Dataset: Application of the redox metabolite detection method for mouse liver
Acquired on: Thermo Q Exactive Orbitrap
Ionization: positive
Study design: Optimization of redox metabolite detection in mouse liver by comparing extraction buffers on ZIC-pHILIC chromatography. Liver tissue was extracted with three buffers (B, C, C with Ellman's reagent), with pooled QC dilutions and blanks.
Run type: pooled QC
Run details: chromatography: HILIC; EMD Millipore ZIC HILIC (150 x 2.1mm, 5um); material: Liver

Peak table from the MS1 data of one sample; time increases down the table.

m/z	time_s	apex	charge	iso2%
759.220	174	2.8e4	-	-
448.350	174	2.4e4	-	-
864.799	175	6.4e4	1	-
81.045	175	3.7e4	-	-
852.797	177	6.3e4	-	-
206.067	177	3.8e4	-	-
811.756	177	3.5e4	-	-
336.105	177	3.1e4	-	-
370.431	177	3.0e4	-	-
141.139	177	2.9e4	-	-
337.143	177	2.9e4	-	-
638.570	177	2.9e4	-	-
432.122	178	1.0e5	-	-
431.129	178	5.6e4	-	-
242.284	178	3.7e4	-	-
144.102	178	2.9e4	-	-
890.814	178	2.9e4	-	-
685.202	178	2.8e4	-	-
316.211	180	9.3e4	-	-
834.753	180	5.8e4	1	-
493.408	180	4.5e4	-	-
298.096	180	4.2e4	-	-
159.157	180	4.0e4	-	-
685.615	180	3.4e4	-	-
333.299	180	3.3e4	-	-
839.787	180	3.1e4	-	-
142.086	180	2.9e4	-	-
780.705	180	2.8e4	-	-
415.042	181	1.1e5	-	-
149.013	181	7.2e4	-	-
173.165	181	7.0e4	-	-
435.300	181	6.7e4	-	-
792.705	181	3.8e4	-	-
74.113	181	2.7e4	-	-
212.212	181	2.6e4	-	-
164.067	181	2.3e4	-	-
144.927	183	1.2e5	-	-
305.303	183	4.9e4	-	-
621.439	183	4.1e4	-	-
413.137	183	3.9e4	-	-
308.952	183	3.8e4	-	-
304.212	183	3.8e4	-	-
616.477	183	3.2e4	-	-
422.384	183	3.1e4	-	-
137.071	183	2.5e4	-	-
535.265	183	2.5e4	-	-
103.955	184	4.5e4	-	-
319.284	184	3.8e4	-	-
99.055	184	3.6e4	-	-
201.087	184	3.2e4	-	-
121.966	184	2.9e4	-	-
752.514	184	2.8e4	-	-
417.040	186	6.2e4	-	-
471.105	186	5.1e4	-	-
235.913	186	4.2e4	-	-
233.915	186	3.8e4	-	-
360.977	186	3.7e4	-	-
102.055	186	3.6e4	-	-
143.040	186	3.4e4	-	-
226.159	186	3.1e4	-	-
197.154	186	2.3e4	-	-
168.138	188	2.5e4	-	-
123.091	189	7.5e4	-	-
358.979	189	6.7e4	-	-
253.191	189	5.5e4	-	-
247.107	189	3.3e4	-	-
252.159	189	2.9e4	-	-
174.112	189	2.9e4	-	-
252.123	189	2.8e4	-	-
193.159	189	2.8e4	-	-
123.049	191	1.1e5	-	-
155.081	191	9.3e4	-	-
123.063	191	6.2e4	-	-
123.066	191	3.2e4	-	-
198.112	191	2.9e4	-	-
140.107	191	2.6e4	-	-
123.061	192	1.3e5	-	-
123.019	192	9.2e4	-	-
654.565	192	3.7e4	-	-
448.350	192	3.7e4	-	-
115.075	192	3.6e4	-	-
172.141	192	3.6e4	-	-
74.060	192	3.3e4	-	-
188.129	192	3.2e4	-	-
473.102	192	2.9e4	-	-
229.154	192	2.8e4	-	-
118.068	192	2.7e4	-	-
268.960	194	8.9e4	-	-
79.041	194	7.1e4	-	-
80.049	194	6.5e4	-	-
146.165	194	4.2e4	-	-
758.220	194	3.7e4	-	-
186.149	194	3.6e4	-	-
170.118	194	3.1e4	-	-
178.152	194	3.1e4	-	-
96.044	194	2.8e4	-	-
139.075	194	2.6e4	-	-
154.050	195	1.2e5	-	-
148.043	195	1.1e5	-	-
438.092	195	8.0e4	-	-
472.339	195	7.2e4	-	-
476.321	195	5.4e4	-	-
123.070	195	4.4e4	-	-
740.674	195	4.3e4	-	-
151.112	195	4.1e4	-	-
285.200	195	4.1e4	-	-
612.181	195	3.7e4	-	-
84.285	195	3.4e4	-	-
196.126	195	3.3e4	-	-
496.421	195	3.1e4	-	-
120.065	195	3.0e4	-	-
626.534	195	2.9e4	-	-
890.814	195	2.8e4	-	-
191.128	195	2.7e4	-	-
91.054	195	2.7e4	-	-
247.226	195	2.5e4	-	-
146.081	198	5.7e4	-	-
358.201	198	4.5e4	-	-
136.039	198	4.0e4	-	-
225.196	198	3.2e4	-	-
278.269	198	3.2e4	-	-
339.264	200	1.0e5	-	-
170.092	200	6.7e4	-	-
268.175	200	6.3e4	-	-
226.143	200	4.9e4	-	-
494.897	200	4.6e4	-	-
169.133	200	3.7e4	-	-
273.253	200	3.6e4	-	-
629.553	200	3.1e4	-	-
338.341	200	3.1e4	-	-
220.133	200	2.8e4	-	-
332.005	200	2.5e4	-	-
422.383	200	2.5e4	-	-
372.065	201	8.2e4	-	-
251.090	201	7.8e4	-	-
824.768	201	7.5e4	-	-
214.253	201	4.5e4	-	-
488.889	201	4.2e4	-	-
161.092	201	3.9e4	-	-
846.752	201	3.9e4	-	-
205.137	201	3.0e4	-	-
109.101	201	2.7e4	-	-
928.831	203	7.3e4	1	-
101.060	203	4.0e4	-	-
173.119	203	4.0e4	-	-
275.258	203	3.7e4	-	-
252.123	203	2.9e4	-	-
220.177	203	2.5e4	-	-
906.843	204	7.4e4	-	-
188.092	204	4.0e4	-	-
158.118	204	2.4e4	-	-
242.222	204	2.3e4	-	-
178.123	206	1.2e5	-	-
277.237	206	3.0e4	-	-
116.071	206	2.6e4	-	-
427.116	207	7.2e4	-	-
684.612	207	6.9e4	-	-
712.644	207	6.3e4	-	-
866.811	207	3.5e4	-	-
322.258	207	3.4e4	-	-
115.123	207	3.3e4	-	-
141.066	207	3.2e4	-	-
252.159	207	2.6e4	-	-
879.818	209	7.7e4	-	-
456.917	209	6.9e4	-	-
868.887	209	5.3e4	-	-
171.185	209	5.3e4	-	-
907.848	209	4.7e4	-	-
309.227	209	4.1e4	-	-
229.154	209	4.0e4	-	-
821.740	209	3.8e4	-	-
290.196	209	2.6e4	-	-
121.040	210	1.3e5	-	-
932.859	210	8.1e4	-	-
656.581	210	7.6e4	-	-
269.095	210	5.2e4	-	-
797.740	210	5.1e4	-	-
858.895	210	4.8e4	-	-
601.522	210	4.5e4	-	-
890.814	210	2.9e4	-	-
898.783	210	2.3e4	-	-
846.903	212	4.9e4	-	-
682.596	212	3.7e4	-	-
685.616	212	3.3e4	-	-
808.737	213	6.2e4	-	-
231.072	215	1.2e5	-	-
600.519	215	9.4e4	-	-
188.066	215	8.0e4	-	-
875.788	215	5.8e4	-	-
125.096	215	4.4e4	-	-
863.786	215	3.2e4	-	-
139.075	215	2.8e4	-	-
685.202	215	2.7e4	-	-
872.768	215	2.6e4	-	-
239.175	216	7.9e4	-	-
156.040	216	5.3e4	-	-
233.149	216	3.5e4	-	-
540.447	216	2.4e4	-	-
234.185	218	5.8e4	-	-
510.311	218	4.6e4	-	-
